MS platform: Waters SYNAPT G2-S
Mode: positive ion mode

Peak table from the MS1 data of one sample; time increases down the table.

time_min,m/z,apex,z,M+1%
5.91,1024.291,5.1e2,-,-
5.92,1054.280,6.8e2,-,-
5.92,486.494,8.9e2,-,-
5.92,115.019,7.7e2,-,-
5.92,1130.290,6.6e2,-,-
5.92,1172.312,4.7e2,-,-
5.93,909.247,5.4e2,1,92
5.94,1129.292,5.9e2,-,-
5.94,1169.313,4.7e2,-,-
5.95,909.235,8.5e2,1,59
5.95,984.250,5.4e2,-,-
5.95,1171.319,5.0e2,-,-
5.96,279.131,4.0e2,-,-
5.97,1023.267,4.9e2,-,-
5.98,103.020,6.8e2,-,-
5.98,1096.308,6.1e2,-,-
5.99,761.202,8.8e2,-,-
5.99,361.086,5.5e2,-,-
5.99,876.243,5.0e2,-,-
5.99,500.292,4.2e2,-,-
5.99,1096.300,7.9e2,-,-
5.99,1171.307,5.7e2,1,43
5.99,265.042,4.8e2,-,-
6.00,906.226,6.7e2,-,-
6.00,1024.278,6.6e2,-,-
6.00,1170.315,4.0e2,-,-
6.00,611.181,3.7e2,-,-
6.00,1130.293,5.5e2,-,-
6.00,877.233,3.9e2,-,-
6.00,762.204,3.8e2,-,-
6.00,984.256,3.7e2,-,-
6.00,687.188,8.9e2,-,-
6.00,1172.308,3.6e2,-,-
6.01,1025.278,4.2e2,1,44
6.01,876.253,4.2e2,-,-
6.01,1095.307,4.3e2,-,-
6.01,334.331,8.6e2,-,-
6.01,536.154,7.5e2,-,-
6.01,981.270,5.2e2,-,-
6.02,487.495,4.1e2,-,-
6.02,1023.268,4.6e2,-,-
6.04,515.526,5.4e2,-,-
6.04,1024.280,6.6e2,-,-
6.08,799.236,4.1e2,-,-
6.08,1056.284,5.6e2,-,-
6.08,237.056,4.6e2,-,-
6.08,1129.285,4.4e2,-,-
6.09,250.074,4.4e2,-,-
6.09,279.130,6.5e2,-,-
6.09,459.464,5.2e2,-,-
6.09,500.293,3.9e2,-,-
6.10,762.197,4.4e2,-,-
6.10,751.214,4.2e2,-,-
6.11,464.273,7.4e2,-,-
6.11,455.108,4.6e2,-,-
6.11,983.261,4.6e2,-,-
6.12,982.242,5.8e2,-,-
6.12,250.073,5.4e2,-,-
6.12,1097.289,3.9e2,-,-
6.12,1025.279,3.8e2,-,-
6.13,240.263,6.3e2,-,-
6.14,799.230,6.3e2,-,-
6.14,876.243,5.2e2,-,-
6.14,1170.305,3.8e2,-,-
6.15,801.228,4.2e2,-,-
6.15,1131.293,3.7e2,-,-
6.15,612.170,6.3e2,-,-
6.15,160.041,5.2e2,-,-
6.16,1024.282,5.5e2,-,-
6.16,800.225,6.4e2,-,-
6.16,1095.299,6.9e2,-,-
6.17,258.273,3.7e2,-,-
6.17,1054.272,7.9e2,1,60
6.17,801.230,4.7e2,-,-
6.18,361.088,5.5e2,-,-
6.18,875.234,4.6e2,-,-
6.18,284.325,6.0e2,-,-
6.18,835.230,5.3e2,-,-
6.19,354.162,4.2e2,-,-
6.21,951.259,3.6e2,-,-
6.21,334.331,7.9e2,-,-
6.23,1130.290,5.4e2,-,-
6.23,1057.272,5.7e2,-,-
6.23,182.187,8.6e2,-,-
6.23,1054.275,8.3e2,1,99
6.23,1024.281,5.4e2,1,58
6.23,1129.292,5.0e2,1,58
6.24,1056.257,3.8e2,-,-
6.24,455.110,5.6e2,-,-
6.24,983.255,6.4e2,-,-
6.24,1096.300,6.0e2,-,-
6.25,875.246,8.2e2,-,-
6.25,297.141,4.8e2,-,-
6.25,1095.288,3.8e2,-,-
6.26,908.242,8.7e2,-,-
6.26,237.053,5.5e2,-,-
6.26,800.232,5.1e2,-,-
6.26,762.202,5.0e2,-,-
6.26,104.998,4.0e2,-,-
6.27,874.258,6.1e2,-,-
